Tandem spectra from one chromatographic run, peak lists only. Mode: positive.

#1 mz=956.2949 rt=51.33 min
Medium [10 to 40%]	267.0183 / 341.9942 / 373.1688 / 374.2225 / 429.1682 / 445.0143 / 447.2863 / 654.4453
Strong [over 40%]	355.0842 / 356.1618 / 357.1299 / 371.2349 / 430.1927 / 431.1851 / 432.1572 / 433.0725 / 446.2154 / 893.2623

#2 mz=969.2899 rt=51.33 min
Weak [up to 10%]	283.3535 / 360.0704 / 525.3185 / 650.1436
Medium [10 to 40%]	239.2201 / 345.1969 / 462.6782 / 490.4004 / 626.7902 / 651.5493 / 686.6135 / 908.6874 / 925.8121 / 952.1129 / 952.8556
Strong [over 40%]	951.3809

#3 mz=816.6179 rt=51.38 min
Weak [up to 10%]	629.5955 / 630.6401 / 632.3921 / 756.6013 / 757.5417
Medium [10 to 40%]	184.0046 / 798.6831
Strong [over 40%]	631.5991 / 675.5856 / 758.6439

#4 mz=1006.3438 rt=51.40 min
Medium [10 to 40%]	326.1895 / 465.4570 / 498.4612 / 594.3491 / 678.4254 / 775.6167 / 780.6316 / 805.9735 / 854.8291 / 880.3276 / 898.7332 / 914.9121 / 933.8174 / 946.6959 / 967.8170
Strong [over 40%]	400.2527 / 948.5542 / 988.7504

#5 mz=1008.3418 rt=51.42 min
Medium [10 to 40%]	367.2982 / 551.5012 / 604.6934 / 667.5494 / 677.6328 / 682.6505 / 704.8668 / 713.3395 / 731.7321 / 743.5609 / 850.5751 / 923.7651 / 948.2692 / 949.9388 / 952.9150 / 965.4968 / 989.8431
Strong [over 40%]	990.8126

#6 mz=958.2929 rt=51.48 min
Medium [10 to 40%]	267.0594 / 356.1818 / 429.3658 / 430.0999 / 433.2025 / 435.1414 / 521.5526 / 596.9824 / 754.5547 / 830.6478 / 895.4637 / 900.8428 / 924.6859 / 940.6388
Strong [over 40%]	357.1196 / 431.2806 / 432.2637 / 921.6859

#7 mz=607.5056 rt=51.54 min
Weak [up to 10%]	261.2395 / 265.2952 / 279.8541 / 309.2756 / 495.4054 / 590.6067
Medium [10 to 40%]	551.3886 / 589.5899
Strong [over 40%]	279.2504

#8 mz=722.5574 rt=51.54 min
Medium [10 to 40%]	185.0762 / 186.0769
Strong [over 40%]	184.0725

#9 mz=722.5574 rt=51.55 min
Weak [up to 10%]	362.2886 / 364.2479 / 704.5527
Medium [10 to 40%]	184.9975 / 186.0016 / 598.5471
Strong [over 40%]	184.0297

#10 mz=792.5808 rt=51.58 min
Weak [up to 10%]	550.4052 / 612.6819
Medium [10 to 40%]	185.0113 / 551.3723
Strong [over 40%]	184.0189 / 651.5827

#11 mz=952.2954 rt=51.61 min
Weak [up to 10%]	223.1331 / 251.2104 / 295.1474 / 355.9305 / 401.0209 / 504.3568 / 933.8126
Medium [10 to 40%]	267.0715 / 280.9824 / 341.0432 / 371.1347 / 445.2333 / 503.1281 / 519.2134 / 577.3833 / 889.2094
Strong [over 40%]	355.0203 / 429.1886

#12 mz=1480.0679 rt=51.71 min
Weak [up to 10%]	790.7504
Medium [10 to 40%]	732.5886 / 734.7889 / 735.9097 / 748.6459 / 772.6519 / 773.6992 / 774.7872 / 903.7997 / 943.7584 / 1173.0048 / 1421.1998
Strong [over 40%]	720.6354 / 721.6404 / 722.6700 / 758.6390 / 759.6793 / 760.6352

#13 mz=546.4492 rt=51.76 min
Weak [up to 10%]	465.3346 / 486.3673 / 501.3798 / 527.9361
Medium [10 to 40%]	483.3343
Strong [over 40%]	447.3737 / 528.6345 / 529.4923

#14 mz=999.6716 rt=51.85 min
Weak [up to 10%]	468.4153 / 904.7194 / 935.7626 / 981.3373 / 982.1660
Medium [10 to 40%]	718.5562 / 967.8350
Strong [over 40%]	936.6716

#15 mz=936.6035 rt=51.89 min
Medium [10 to 40%]	310.1640 / 525.4315 / 603.6621 / 659.6401 / 684.5596 / 754.3807 / 768.7458 / 792.6172 / 809.8419 / 819.8696 / 836.7472 / 874.0281 / 904.6733
Strong [over 40%]	468.2736 / 849.6488 / 876.6326 / 878.6887 / 918.7369

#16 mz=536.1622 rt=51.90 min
Weak [up to 10%]	225.0419 / 239.0939 / 326.9646 / 341.0166
Medium [10 to 40%]	167.0547 / 221.0834 / 223.0626 / 344.9751 / 359.0273
Strong [over 40%]	149.0443 / 281.0501 / 299.0606 / 415.0352

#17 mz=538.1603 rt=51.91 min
Medium [10 to 40%]	150.0432 / 151.0410 / 167.0547 / 221.0835 / 223.0644 / 282.0504 / 343.0144 / 344.9745 / 346.9729 / 361.0246 / 416.0354
Strong [over 40%]	149.0443 / 281.0501 / 283.0473 / 299.0605 / 300.0612 / 301.0577 / 417.0333

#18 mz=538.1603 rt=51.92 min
Weak [up to 10%]	281.0801 / 282.0829 / 521.7277
Medium [10 to 40%]	283.0943 / 505.1730
Strong [over 40%]	521.1224

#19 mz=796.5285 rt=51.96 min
Medium [10 to 40%]	120.9657 / 164.0076 / 487.2198 / 655.5034 / 753.4802
Strong [over 40%]	184.0724

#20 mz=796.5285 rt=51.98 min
Weak [up to 10%]	412.2351 / 673.5610 / 737.5604 / 754.2615
Medium [10 to 40%]	183.9904 / 655.5568
Strong [over 40%]	753.5084

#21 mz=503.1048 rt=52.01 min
Weak [up to 10%]	147.0652 / 239.0943 / 264.2680 / 326.9651
Medium [10 to 40%]	167.0547 / 221.0833 / 341.0163 / 359.0273 / 415.0350
Strong [over 40%]	149.0443 / 281.0500 / 299.0605 / 344.9749

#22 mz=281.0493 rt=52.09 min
Weak [up to 10%]	111.1431 / 125.0134 / 178.0788 / 203.1677 / 219.2254
Medium [10 to 40%]	123.0718 / 153.1271 / 161.2076 / 179.2000 / 207.1660 / 221.2111 / 223.1573 / 227.1308 / 235.2163 / 253.2986 / 264.2831
Strong [over 40%]	245.1915 / 263.3100

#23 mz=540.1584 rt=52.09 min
Medium [10 to 40%]	167.0544 / 281.0498 / 282.0504 / 284.0478 / 285.0441 / 299.0604 / 300.0607 / 302.0580 / 346.9723 / 348.9702 / 417.0331 / 418.0314
Strong [over 40%]	149.0441 / 151.0409 / 283.0470 / 301.0575 / 303.0552 / 419.0310

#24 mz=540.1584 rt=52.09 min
Weak [up to 10%]	284.0603 / 285.0755 / 523.8909
Medium [10 to 40%]	283.0769 / 507.1639
Strong [over 40%]	523.1757

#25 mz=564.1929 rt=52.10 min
Weak [up to 10%]	135.1183 / 219.1592 / 433.3870 / 445.1798 / 476.2385 / 489.5190 / 501.4796 / 504.4028 / 528.4641
Medium [10 to 40%]	251.3166 / 260.2443 / 423.2296 / 519.0576 / 519.7335
Strong [over 40%]	346.2377 / 545.5233 / 546.6052 / 547.4687

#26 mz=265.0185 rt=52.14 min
Weak [up to 10%]	109.0680 / 123.1364 / 141.1686 / 151.0692 / 153.1357 / 169.1316 / 191.0919 / 219.2300 / 223.2109 / 248.2267
Medium [10 to 40%]	97.1075 / 131.0768 / 149.1275 / 205.1195 / 207.2238 / 208.8079 / 229.2302
Strong [over 40%]	247.2780

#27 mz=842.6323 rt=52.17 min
Weak [up to 10%]	782.6122 / 824.5149
Medium [10 to 40%]	655.6353 / 656.6263 / 701.6005 / 783.5991
Strong [over 40%]	657.6351 / 784.6559

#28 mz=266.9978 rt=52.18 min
Weak [up to 10%]	97.0796 / 121.1084 / 151.0753 / 153.1315 / 185.1709 / 189.1148 / 198.1283 / 207.2001 / 225.1665 / 248.1597
Medium [10 to 40%]	123.1608 / 155.0874 / 169.0701 / 197.2162 / 211.0891 / 221.2244 / 231.2264
Strong [over 40%]	249.1597

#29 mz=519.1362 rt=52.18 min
Weak [up to 10%]	223.0619 / 225.0434 / 239.0955 / 326.9630 / 341.0144
Medium [10 to 40%]	167.0547 / 221.0839 / 344.9744 / 359.0263 / 415.0341
Strong [over 40%]	149.0441 / 281.0500 / 299.0605

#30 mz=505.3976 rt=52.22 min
Weak [up to 10%]	150.0429 / 343.0152 / 344.9662 / 345.9734 / 359.0249
Medium [10 to 40%]	151.0405 / 167.0543 / 221.0839 / 281.0491 / 282.0505 / 283.0463 / 300.0617 / 346.9732 / 361.0242
Strong [over 40%]	149.0441 / 299.0606 / 301.0574 / 417.0328

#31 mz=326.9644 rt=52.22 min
Weak [up to 10%]	174.9912 / 296.9142 / 311.9396
Medium [10 to 40%]	98.9839
Strong [over 40%]	326.9636

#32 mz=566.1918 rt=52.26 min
Medium [10 to 40%]	115.1390 / 125.8887 / 137.9952 / 156.0782 / 235.0862 / 424.5094 / 437.4056 / 441.5119 / 479.6678
Strong [over 40%]	95.9993 / 184.0717 / 341.0385 / 540.1789

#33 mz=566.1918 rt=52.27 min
Medium [10 to 40%]	251.0650 / 299.3037 / 308.2467 / 311.1509 / 364.3716 / 365.2677 / 397.3366 / 425.3565 / 443.3228 / 495.0162 / 503.5264 / 505.2300 / 506.3410 / 510.2624 / 549.5807
Strong [over 40%]	521.4148 / 547.5563 / 548.5543

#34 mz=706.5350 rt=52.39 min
Strong [over 40%]	184.0182 / 266.2880

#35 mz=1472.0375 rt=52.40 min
Weak [up to 10%]	766.0012 / 780.6901 / 817.7767 / 949.8169 / 1411.0996 / 1429.1127
Medium [10 to 40%]	720.7849 / 873.5580 / 1413.2714
Strong [over 40%]	706.5939 / 766.7662

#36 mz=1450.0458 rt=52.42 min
Weak [up to 10%]	583.7296 / 760.6508 / 847.6139 / 930.8561 / 1145.9155
Medium [10 to 40%]	692.7965 / 717.6748 / 718.4939 / 732.8698 / 733.7267 / 734.6591 / 759.7249 / 775.0215 / 849.4390 / 916.8396 / 929.6184 / 1432.7902
Strong [over 40%]	758.6854

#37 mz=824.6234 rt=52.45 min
Weak [up to 10%]	184.9918 / 261.9992 / 544.3885 / 570.4422 / 625.5670 / 742.5375 / 743.7579 / 779.6608 / 807.7255
Medium [10 to 40%]	639.6301 / 683.6975 / 764.5767 / 806.6742
Strong [over 40%]	184.0558 / 765.6022 / 766.6364

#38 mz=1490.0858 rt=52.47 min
Weak [up to 10%]	798.7285 / 889.6495 / 915.8488 / 1328.8669
Medium [10 to 40%]	706.5874 / 746.7150 / 772.8185
Strong [over 40%]	732.6350 / 758.6911 / 784.6798

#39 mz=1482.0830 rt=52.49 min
Weak [up to 10%]	622.6073 / 734.6149 / 735.6012 / 746.5990 / 762.7263 / 767.6607 / 840.8518 / 899.8893 / 1423.2079
Medium [10 to 40%]	730.7305 / 780.7148 / 949.8228
Strong [over 40%]	716.6288 / 766.6448

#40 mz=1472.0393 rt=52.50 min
Weak [up to 10%]	706.6442 / 727.8397 / 730.8064 / 759.5942 / 1217.8877
Medium [10 to 40%]	690.7368 / 707.6206 / 708.6661 / 721.6310 / 722.7933 / 742.7885 / 766.7299 / 768.6757 / 782.7367 / 784.6276
Strong [over 40%]	716.6281 / 758.7662 / 767.7264

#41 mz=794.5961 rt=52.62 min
Weak [up to 10%]	185.9852 / 611.6202 / 794.5955
Medium [10 to 40%]	184.9645 / 653.5834 / 735.5615
Strong [over 40%]	183.9835

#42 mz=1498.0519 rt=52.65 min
Weak [up to 10%]	706.6470 / 746.5944 / 792.6578 / 915.7313 / 1439.1208
Medium [10 to 40%]	731.6316 / 767.6930 / 780.7102 / 949.7000 / 950.7147
Strong [over 40%]	732.5895 / 766.6248

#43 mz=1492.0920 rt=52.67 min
Weak [up to 10%]	706.7308 / 748.6300 / 784.8384 / 941.7650 / 942.9016
Medium [10 to 40%]	732.5723 / 733.6246 / 759.6943 / 760.8093 / 772.7186 / 785.6973 / 786.6929 / 990.8982 / 1433.2529
Strong [over 40%]	734.6384 / 746.6405 / 758.7087 / 768.6146

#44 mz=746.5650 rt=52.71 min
Weak [up to 10%]	386.2437 / 623.5603
Medium [10 to 40%]	605.5514
Strong [over 40%]	183.9807 / 703.5029

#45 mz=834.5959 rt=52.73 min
Weak [up to 10%]	651.5325 / 773.4945 / 816.5963
Medium [10 to 40%]	649.5838 / 650.5421 / 775.5629
Strong [over 40%]	184.0034 / 774.5977

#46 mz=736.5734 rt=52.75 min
Medium [10 to 40%]	185.0761 / 186.0768
Strong [over 40%]	184.0724

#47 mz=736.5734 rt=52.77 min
Medium [10 to 40%]	185.0187 / 186.0249
Strong [over 40%]	184.0416

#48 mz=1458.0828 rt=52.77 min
Weak [up to 10%]	721.7869 / 751.8968 / 890.5881 / 949.7433
Medium [10 to 40%]	716.7898 / 722.8146 / 723.4708 / 735.7890 / 736.6621 / 742.6008 / 756.5623 / 768.6401 / 780.7566 / 782.8824 / 1114.9939 / 1334.0844
Strong [over 40%]	692.6521 / 766.7194

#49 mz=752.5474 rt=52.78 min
Weak [up to 10%]	267.3322 / 583.5798 / 733.6277
Medium [10 to 40%]	361.2802 / 362.2960 / 363.3106 / 387.3021 / 389.3236 / 611.5919
Strong [over 40%]	364.3057 / 365.2864 / 366.2656 / 388.2994 / 390.2935 / 391.2913 / 392.2859 / 734.5814

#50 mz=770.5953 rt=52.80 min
Weak [up to 10%]	186.0405 / 629.5529 / 710.5354
Medium [10 to 40%]	185.0107 / 711.5201 / 727.5184
Strong [over 40%]	184.0214

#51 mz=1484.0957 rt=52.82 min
Medium [10 to 40%]	716.7078 / 717.6417 / 735.7216 / 736.7709 / 737.7434 / 747.6909 / 748.7427 / 749.7246 / 767.6946 / 780.6218 / 782.6957 / 901.7316 / 1425.3398
Strong [over 40%]	718.7214 / 734.6105 / 750.6808 / 766.6782 / 768.7352

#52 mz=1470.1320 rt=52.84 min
Weak [up to 10%]	748.6853 / 750.6643 / 918.6858 / 919.7501 / 1411.1914
Medium [10 to 40%]	749.6541
Strong [over 40%]	734.6581 / 735.6396 / 736.6322

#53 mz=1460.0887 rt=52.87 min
Medium [10 to 40%]	694.0737 / 726.6401 / 732.7953 / 743.7545 / 756.6650 / 771.4822 / 778.0024 / 810.7704 / 819.8856 / 858.6738 / 901.9634 / 908.6893 / 925.8276 / 1276.8806
Strong [over 40%]	692.7274 / 718.6981 / 742.7449 / 768.6608

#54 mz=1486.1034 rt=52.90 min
Medium [10 to 40%]	719.8246 / 720.6816 / 734.6217 / 735.7272 / 750.7601 / 751.6428 / 752.7700 / 769.8483 / 781.8868 / 782.7269 / 852.5026 / 1229.9004 / 1427.1508
Strong [over 40%]	718.5973 / 766.6450 / 768.6096 / 1118.8867 / 1119.8351

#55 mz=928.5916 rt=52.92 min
Weak [up to 10%]	300.0009 / 536.3877 / 588.7064 / 641.2026 / 745.6880 / 788.0039 / 806.8794 / 807.8540 / 808.7037 / 810.6388 / 896.4821
Medium [10 to 40%]	612.3694 / 734.5356 / 796.5294 / 843.2058 / 869.6348 / 894.6647
Strong [over 40%]	910.7704

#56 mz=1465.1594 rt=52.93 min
Weak [up to 10%]	748.6326
Strong [over 40%]	731.6663 / 734.6200 / 917.6869

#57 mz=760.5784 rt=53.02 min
Weak [up to 10%]	185.0356 / 699.6196
Medium [10 to 40%]	700.5880 / 701.5636
Strong [over 40%]	184.0266

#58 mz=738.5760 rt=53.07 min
Medium [10 to 40%]	187.0803
Strong [over 40%]	184.0726 / 185.0762 / 186.0769

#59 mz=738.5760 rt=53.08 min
Medium [10 to 40%]	187.0221 / 679.5267
Strong [over 40%]	184.0210 / 185.0227 / 186.0168

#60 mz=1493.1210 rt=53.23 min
Weak [up to 10%]	736.6169 / 761.2650 / 917.6415 / 943.6931 / 1435.1592
Medium [10 to 40%]	735.6554 / 748.6392 / 758.6305 / 759.6226 / 774.6443
Strong [over 40%]	734.6223 / 760.6154

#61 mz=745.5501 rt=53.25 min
Weak [up to 10%]	562.5911 / 727.7598
Medium [10 to 40%]	184.9564 / 478.4337 / 604.5995 / 686.4996
Strong [over 40%]	184.0015

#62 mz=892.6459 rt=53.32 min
Weak [up to 10%]	265.0385 / 637.5127 / 651.7019 / 673.7947 / 759.6581 / 764.7085 / 776.2534
Medium [10 to 40%]	538.0946 / 748.6786 / 750.6750 / 756.7325 / 805.5061 / 833.4945
Strong [over 40%]	456.3777 / 674.5634 / 707.6538 / 834.7369 / 874.6426

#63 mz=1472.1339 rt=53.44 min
Weak [up to 10%]	124.9992
Medium [10 to 40%]	185.0760 / 186.0768
Strong [over 40%]	184.0724

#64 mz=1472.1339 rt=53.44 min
Weak [up to 10%]	751.6609 / 919.8235 / 920.8138 / 1413.2094
Medium [10 to 40%]	734.7177 / 738.7332 / 749.6177 / 750.6570
Strong [over 40%]	735.6797 / 736.6632 / 737.6628

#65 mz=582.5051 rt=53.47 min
Weak [up to 10%]	285.9078 / 303.1860 / 311.2903
Medium [10 to 40%]	263.2014 / 564.5073
Strong [over 40%]	285.2242 / 337.2959 / 547.5350 / 565.5497

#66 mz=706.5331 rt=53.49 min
Medium [10 to 40%]	266.2642
Strong [over 40%]	184.0339

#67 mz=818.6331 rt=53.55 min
Weak [up to 10%]	633.6328 / 676.9694 / 758.5728 / 759.5471
Medium [10 to 40%]	183.9674 / 760.6244
Strong [over 40%]	677.5945

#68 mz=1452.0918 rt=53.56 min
Weak [up to 10%]	716.7490 / 717.7262 / 732.7203 / 735.6744 / 736.7577 / 901.8091 / 917.6241 / 1393.1694
Medium [10 to 40%]	748.6132
Strong [over 40%]	718.6140 / 734.6399

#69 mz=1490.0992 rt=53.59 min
Weak [up to 10%]	748.6675 / 757.3259
Medium [10 to 40%]	573.5219 / 697.5240
Strong [over 40%]	756.6162

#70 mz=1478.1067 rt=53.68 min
Weak [up to 10%]	735.7509 / 743.6567 / 758.7742 / 917.7191 / 927.8210 / 1419.2463
Medium [10 to 40%]	718.6805 / 748.7067 / 760.7083
Strong [over 40%]	734.6442 / 744.6924

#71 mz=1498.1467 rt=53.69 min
Weak [up to 10%]	124.9993
Medium [10 to 40%]	185.0760 / 186.0768
Strong [over 40%]	184.0723

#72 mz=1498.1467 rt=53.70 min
Weak [up to 10%]	751.7328 / 919.8794
Medium [10 to 40%]	734.6455 / 738.7134 / 749.7515 / 750.6871 / 760.6855 / 764.6638 / 775.6598 / 776.7148 / 777.7930 / 1439.2498
Strong [over 40%]	735.6849 / 736.6598 / 737.6855 / 761.6869 / 762.7015 / 763.6895

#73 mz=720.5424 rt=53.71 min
Weak [up to 10%]	577.5879
Medium [10 to 40%]	184.0314 / 551.5647 / 578.6437
Strong [over 40%]	579.6085

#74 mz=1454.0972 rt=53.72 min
Weak [up to 10%]	732.9272 / 733.9723 / 903.8057 / 918.8585 / 1395.2328
Medium [10 to 40%]	718.7808 / 735.7742 / 736.7073 / 748.6840 / 917.7566
Strong [over 40%]	719.6466 / 720.5962 / 734.6986

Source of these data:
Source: Mus musculus
Instrument: LTQ Orbitrap Velos Pro
Study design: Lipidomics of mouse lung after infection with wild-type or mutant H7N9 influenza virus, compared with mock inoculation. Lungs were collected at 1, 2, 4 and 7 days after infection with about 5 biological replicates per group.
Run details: material: lung; time: 2 days; method: lipidomics LC-MS/MS positive mode, LTQ Orbitrap Velos Pro
Project: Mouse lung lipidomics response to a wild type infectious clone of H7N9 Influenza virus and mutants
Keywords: omics, lipidomics, H7N9
